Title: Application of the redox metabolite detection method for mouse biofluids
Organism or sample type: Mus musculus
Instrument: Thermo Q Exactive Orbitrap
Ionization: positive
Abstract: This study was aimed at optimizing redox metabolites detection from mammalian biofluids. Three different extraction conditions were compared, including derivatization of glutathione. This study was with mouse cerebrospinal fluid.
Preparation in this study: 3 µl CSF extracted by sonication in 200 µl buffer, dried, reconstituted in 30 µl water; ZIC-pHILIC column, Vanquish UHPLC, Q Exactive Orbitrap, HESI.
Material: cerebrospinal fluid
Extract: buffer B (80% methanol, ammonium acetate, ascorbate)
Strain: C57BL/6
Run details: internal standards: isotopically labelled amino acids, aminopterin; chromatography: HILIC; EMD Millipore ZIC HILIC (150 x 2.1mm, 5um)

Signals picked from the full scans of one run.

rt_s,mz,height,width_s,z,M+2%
130,238.099,1.8e8,13,1,32
130,239.097,9.1e5,10,-,-
130,220.088,7.3e5,13,1,38
130,293.134,2.7e5,7,-,-
130,252.078,1.7e5,12,-,-
130,152.026,1.2e5,15,-,-
130,220.133,1.1e5,16,-,-
130,151.031,1.1e5,15,-,-
130,239.997,9.4e4,13,-,-
130,188.055,9.2e4,7,-,-
132,126.018,2.7e5,16,-,-
132,235.090,2.2e5,12,-,-
132,180.065,1.8e5,16,-,-
132,115.054,1.6e5,16,-,-
132,165.047,1.1e5,16,-,-
132,183.101,1.0e5,18,-,-
132,362.108,9.3e4,13,-,-
132,240.197,8.8e4,12,-,-
133,241.094,2.1e5,13,-,-
133,189.046,1.6e5,16,-,-
133,296.097,1.3e5,9,-,-
133,476.305,9.2e4,9,-,-
135,249.115,1.3e6,12,1,32
135,226.180,2.8e5,9,-,-
135,244.190,2.3e5,9,-,-
135,166.042,2.0e5,18,-,-
135,324.128,1.3e5,7,-,-
135,165.010,1.2e5,16,-,-
135,237.998,1.1e5,12,-,-
135,289.248,1.0e5,10,-,-
135,116.062,9.1e4,15,-,-
136,125.015,3.4e6,15,-,-
136,179.062,1.7e6,16,-,-
136,127.012,1.1e6,16,1,-
136,394.134,5.7e5,13,1,-
136,181.059,4.4e5,16,1,-
136,163.031,2.0e5,18,-,-
136,432.279,1.4e5,7,-,-
136,306.118,9.9e4,13,-,-
136,422.164,9.1e4,13,-,-
